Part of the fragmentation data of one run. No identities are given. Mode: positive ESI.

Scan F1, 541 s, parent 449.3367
59.063(65)
449.339(100)

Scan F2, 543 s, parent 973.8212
184.073(6)
872.710(100)
873.712(4)
886.725(11)
894.695(1)
973.823(16)

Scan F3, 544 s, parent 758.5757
59.063(1)
184.073(14)
339.281(1)
367.316(3)
368.422(6)
369.334(2)
392.301(1)
420.335(1)
480.531(2)
578.584(2)
617.600(1)
700.607(1)
756.178(3)
758.572(100)

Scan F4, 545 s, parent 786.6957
88.114(7)
184.074(62)
392.296(11)
395.352(27)
491.407(8)
508.580(12)
601.531(8)
606.628(6)
624.626(5)
624.651(5)
645.616(11)
699.600(5)
728.553(6)
786.700(100)

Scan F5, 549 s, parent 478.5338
88.114(23)
477.012(1)
478.535(100)

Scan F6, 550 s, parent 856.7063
184.073(11)
466.508(15)
578.625(1)
715.657(3)
761.503(4)
773.541(3)
791.558(4)
821.586(1)
838.714(1)
856.714(100)

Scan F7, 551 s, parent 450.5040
55.056(1)
59.063(11)
59.084(1)
60.066(1)
60.083(1)
200.234(1)
226.249(1)
256.302(1)
282.311(1)
284.330(2)
340.385(1)
391.277(2)
433.354(1)
450.500(100)

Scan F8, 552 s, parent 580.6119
282.316(3)
301.139(69)
302.145(78)
517.475(3)
522.549(2)
534.610(5)
538.545(2)
538.568(2)
545.570(1)
548.577(17)
562.549(4)
562.603(2)
563.575(7)
580.620(100)

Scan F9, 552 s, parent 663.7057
327.082(5)
383.138(8)
439.202(28)
495.266(85)
551.327(84)
564.610(7)
576.619(4)
607.390(100)
640.632(3)
645.621(1)
646.655(1)
661.318(2)

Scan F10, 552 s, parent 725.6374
413.287(10)
497.259(7)
542.498(12)
605.553(8)
609.399(8)
627.543(9)
627.556(10)
665.466(37)
666.469(18)
666.487(11)
667.605(16)
672.512(9)
680.627(100)
690.648(33)

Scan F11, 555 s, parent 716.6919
59.064(18)
339.296(1)
378.286(1)
575.505(1)
601.513(1)
601.536(1)
639.622(1)
699.598(4)
716.691(100)

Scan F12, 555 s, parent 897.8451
184.073(6)
208.000(3)
690.632(2)
692.665(2)
712.626(3)
713.623(2)
714.640(8)
792.730(75)
837.549(2)
837.653(4)
838.635(21)
897.846(100)

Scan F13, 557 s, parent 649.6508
59.063(11)
86.073(10)
102.129(17)
298.304(8)
352.361(14)
354.377(7)
364.360(11)
442.292(9)
548.576(100)
562.585(17)
590.628(10)
591.625(61)
608.662(10)
631.626(29)

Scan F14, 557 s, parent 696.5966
311.258(3)
339.290(43)
341.305(1)
395.352(1)
397.368(51)
425.399(4)
661.613(100)
679.622(8)

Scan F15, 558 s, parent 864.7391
301.140(39)
547.464(3)
573.492(3)
575.497(3)
575.520(3)
577.519(6)
586.587(37)
591.500(12)
593.516(4)
679.556(3)
782.590(2)
805.564(3)
829.746(3)
864.739(100)

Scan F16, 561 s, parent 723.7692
88.113(4)
337.271(3)
339.289(14)
340.293(13)
423.384(13)
424.388(19)
425.397(3)
426.400(4)
551.330(4)
607.392(6)
663.454(22)
688.631(100)
706.646(7)
723.771(17)

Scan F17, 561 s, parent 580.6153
59.062(6)
256.259(2)
296.305(2)
300.343(2)
301.140(94)
302.142(100)
312.366(2)
517.473(3)
522.558(2)
534.596(15)
562.565(3)
562.626(9)
563.587(4)

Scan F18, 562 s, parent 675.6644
360.353(16)
640.629(100)
658.636(3)
675.667(11)

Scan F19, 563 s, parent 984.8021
265.256(1)
285.241(5)
311.259(3)
313.275(9)
401.289(2)
409.294(2)
427.304(3)
523.474(12)
549.489(5)
551.506(4)
901.742(4)
924.746(3)
926.759(12)
984.810(100)

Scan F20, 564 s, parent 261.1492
98.975(100)
99.984(17)
140.000(25)
141.004(31)
142.030(20)
158.992(27)
159.031(38)
160.003(22)
160.040(87)
200.023(24)
201.020(49)
219.118(19)
226.137(58)
226.189(26)

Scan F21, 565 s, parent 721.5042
59.063(4)
102.130(1)
184.075(1)
397.268(1)
580.530(2)
606.554(7)
620.670(6)
634.659(1)
634.693(4)
663.642(15)
663.723(1)
703.731(1)
719.220(1)
721.506(100)

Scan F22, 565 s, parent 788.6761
184.073(100)
489.397(5)
491.404(5)
517.428(8)
545.456(3)
547.473(9)
549.494(3)
573.491(7)
601.521(6)
603.536(67)
771.645(3)

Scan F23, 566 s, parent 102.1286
53.005(1)
57.073(2)
58.068(8)
60.047(83)
60.083(25)
61.067(1)
72.080(1)
74.099(5)
84.083(2)
102.128(100)

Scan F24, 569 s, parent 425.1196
226.996(10)
261.912(8)
285.324(3)
300.326(55)
301.331(100)
338.371(14)
406.873(10)
425.126(11)

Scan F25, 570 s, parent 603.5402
67.058(1)
83.087(1)
121.102(1)
123.117(1)
135.118(1)
151.152(1)
197.079(1)
247.241(1)
265.257(1)
480.550(35)
482.557(1)
585.653(1)
603.531(100)

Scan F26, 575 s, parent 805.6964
59.063(10)
184.072(10)
321.213(23)
407.321(15)
413.262(11)
414.269(16)
415.271(12)
480.545(8)
592.634(12)
620.570(7)
690.643(100)
745.511(9)
745.614(73)
747.789(13)

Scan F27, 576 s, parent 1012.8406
265.253(1)
313.275(13)
339.290(4)
401.289(3)
409.296(1)
427.307(5)
429.319(1)
549.490(2)
551.505(11)
577.518(9)
594.577(2)
612.592(4)
640.623(2)
1012.841(100)

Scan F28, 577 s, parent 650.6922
59.064(15)
592.641(100)
650.693(57)

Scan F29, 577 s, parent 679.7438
88.114(12)
592.638(100)
679.744(18)

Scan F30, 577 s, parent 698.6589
88.113(3)
313.275(19)
425.402(27)
453.404(2)
578.518(6)
592.635(7)
600.503(11)
616.627(18)
654.611(4)
657.568(3)
663.627(100)
681.658(4)
681.677(5)
698.668(82)

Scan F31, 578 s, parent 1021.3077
264.270(13)
427.307(6)
428.308(3)
558.564(5)
576.568(13)
577.575(7)
594.584(2)
594.646(2)
594.661(2)
595.641(3)
602.582(5)
1002.869(55)
1003.866(100)
1021.301(67)

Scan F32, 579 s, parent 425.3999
57.074(1)
81.072(1)
85.102(1)
95.086(1)
97.104(1)
123.118(1)
283.326(1)
285.334(1)
300.326(13)
300.376(1)
301.329(31)
356.393(1)
369.391(1)
425.400(100)

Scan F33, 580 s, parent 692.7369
301.139(18)
302.143(17)
413.268(42)
414.269(70)
577.518(100)
592.642(3)
605.626(4)
634.682(34)
657.666(3)
674.679(5)
674.729(3)
675.531(3)
675.690(3)
692.732(90)

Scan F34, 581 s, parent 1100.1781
480.552(11)
494.569(20)
495.571(1)
506.563(14)
507.570(24)
508.546(100)
522.555(1)
550.587(8)
592.641(2)
1081.888(2)
1081.927(3)
1082.910(2)
1086.886(7)
1100.182(64)

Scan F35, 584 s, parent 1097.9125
264.270(1)
394.403(1)
395.411(1)
494.574(1)
506.567(10)
588.539(1)
630.618(2)
631.628(3)
649.637(1)
1079.903(17)
1080.925(4)
1094.390(1)
1097.917(100)

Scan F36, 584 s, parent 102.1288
53.006(1)
57.073(2)
58.068(11)
60.048(73)
60.083(29)
72.082(1)
74.098(5)
84.083(2)
102.128(100)

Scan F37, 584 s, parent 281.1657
57.072(2)
121.029(3)
122.033(4)
123.034(4)
149.024(60)
150.027(88)
151.028(100)
205.087(4)
206.090(7)
207.092(17)
239.142(1)
281.164(26)

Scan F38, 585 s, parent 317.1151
58.074(2)
59.060(1)
216.105(3)
256.967(16)
282.255(9)
300.143(4)
317.115(100)

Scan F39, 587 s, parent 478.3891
88.113(100)
478.389(66)

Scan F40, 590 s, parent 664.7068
284.295(4)
440.206(6)
495.260(9)
496.268(23)
551.328(7)
552.332(27)
606.651(36)
608.397(35)
608.633(4)
629.534(5)
629.656(4)
646.612(11)
647.647(4)
664.709(100)

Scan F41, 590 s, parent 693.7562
88.113(7)
284.292(8)
302.148(4)
340.361(6)
413.271(5)
414.272(8)
415.280(5)
578.521(27)
592.633(8)
606.654(100)
620.666(5)
635.678(8)
635.709(6)
693.749(73)

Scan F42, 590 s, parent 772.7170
184.072(2)
382.442(6)
494.567(100)
714.712(1)
754.609(2)
755.547(2)

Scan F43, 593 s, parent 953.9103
184.074(1)
682.525(1)
766.625(1)
792.733(12)
795.621(2)
797.608(1)
808.635(2)
811.649(1)
846.540(2)
848.791(59)
853.654(1)
895.830(1)
907.724(2)
953.915(100)

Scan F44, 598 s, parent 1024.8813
239.238(3)
313.272(9)
401.289(6)
508.580(11)
563.539(22)
581.553(11)
596.595(12)
606.620(36)
624.627(100)
634.650(5)
652.646(8)
652.681(6)
989.845(3)
1006.889(14)

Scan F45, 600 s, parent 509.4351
256.301(96)
257.304(83)
284.332(77)
285.335(100)

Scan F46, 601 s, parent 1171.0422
508.582(100)
509.587(3)
1114.917(2)
1171.030(66)

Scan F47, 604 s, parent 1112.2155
508.581(100)
509.578(1)
534.593(7)
631.602(1)
631.640(1)
632.614(1)
649.645(1)
650.644(1)
668.656(6)
1076.934(30)
1094.952(28)
1095.939(2)
1112.209(20)

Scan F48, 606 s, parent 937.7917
59.064(3)
549.485(1)
825.696(2)
836.745(1)
850.819(1)
851.691(2)
852.709(35)
855.710(1)
877.634(1)
877.670(2)
878.641(2)
901.691(7)
920.761(1)
937.793(100)

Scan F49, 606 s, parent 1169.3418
59.063(2)
468.514(1)
508.579(3)
509.586(1)
520.572(1)
521.591(1)
522.530(1)
522.596(1)
534.596(19)
535.601(18)
1169.337(100)

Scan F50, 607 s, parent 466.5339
282.318(1)
284.335(1)
300.326(14)
312.332(1)
328.364(1)
338.379(1)
340.396(2)
342.375(3)
356.388(17)
378.371(1)
378.398(1)
466.533(100)

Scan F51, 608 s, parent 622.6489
282.315(2)
284.335(1)
338.378(3)
356.389(2)
576.646(27)
604.637(15)
605.634(1)
622.654(100)

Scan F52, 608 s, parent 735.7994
88.113(3)
102.127(1)
184.073(9)
185.076(2)
284.294(11)
340.358(2)
634.683(7)
648.702(100)
677.736(6)
717.761(6)
718.749(2)
735.790(65)

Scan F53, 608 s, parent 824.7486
523.467(2)
524.467(4)
525.480(3)
526.484(3)
548.472(3)
549.479(5)
550.484(13)
551.489(9)
552.493(9)
553.498(7)
577.501(2)
578.514(6)
579.520(5)
824.754(100)

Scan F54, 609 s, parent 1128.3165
221.082(3)
281.051(4)
355.070(11)
369.119(2)
415.050(3)
429.092(11)
503.106(3)
508.576(1)
508.594(2)
522.596(8)
1058.951(4)
1109.986(2)
1111.324(2)
1128.323(100)

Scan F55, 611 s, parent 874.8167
573.488(28)
574.491(79)
575.496(100)
576.506(85)
577.509(86)
599.501(5)
600.508(17)
601.516(41)
602.523(80)
603.526(91)
689.644(7)
839.740(7)
857.751(57)
871.979(4)

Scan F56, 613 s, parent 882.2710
576.799(4)
577.808(20)
578.816(11)
578.846(3)
579.816(9)
580.838(8)
581.849(3)
599.497(10)
603.533(4)
609.872(9)
610.882(5)
611.879(6)
863.740(5)
882.271(100)

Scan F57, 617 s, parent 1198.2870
522.581(3)
522.607(2)
534.576(4)
534.602(20)
535.597(18)
536.613(81)
537.604(2)
538.627(3)
548.608(3)
549.603(4)
550.591(76)
550.636(2)
648.696(11)
1198.301(100)

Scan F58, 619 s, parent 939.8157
59.064(3)
548.613(3)
549.491(1)
549.619(4)
853.715(1)
854.726(53)
854.877(1)
857.733(1)
879.737(2)
881.739(2)
903.711(1)
903.743(1)
904.869(5)
939.810(100)

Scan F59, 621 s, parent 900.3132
577.517(12)
578.523(22)
579.521(8)
599.508(3)
600.507(7)
601.519(100)
602.511(3)
603.534(40)
612.893(3)
626.519(6)
629.551(3)
882.769(5)
883.767(15)
900.315(8)

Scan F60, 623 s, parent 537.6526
284.331(32)
285.335(39)
535.729(6)
535.905(100)

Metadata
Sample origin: Mus musculus
Time: 16 weeks of age
Material: dorsal root ganglia
Treatment: control diet
Strain: C57BL/6
Dataset: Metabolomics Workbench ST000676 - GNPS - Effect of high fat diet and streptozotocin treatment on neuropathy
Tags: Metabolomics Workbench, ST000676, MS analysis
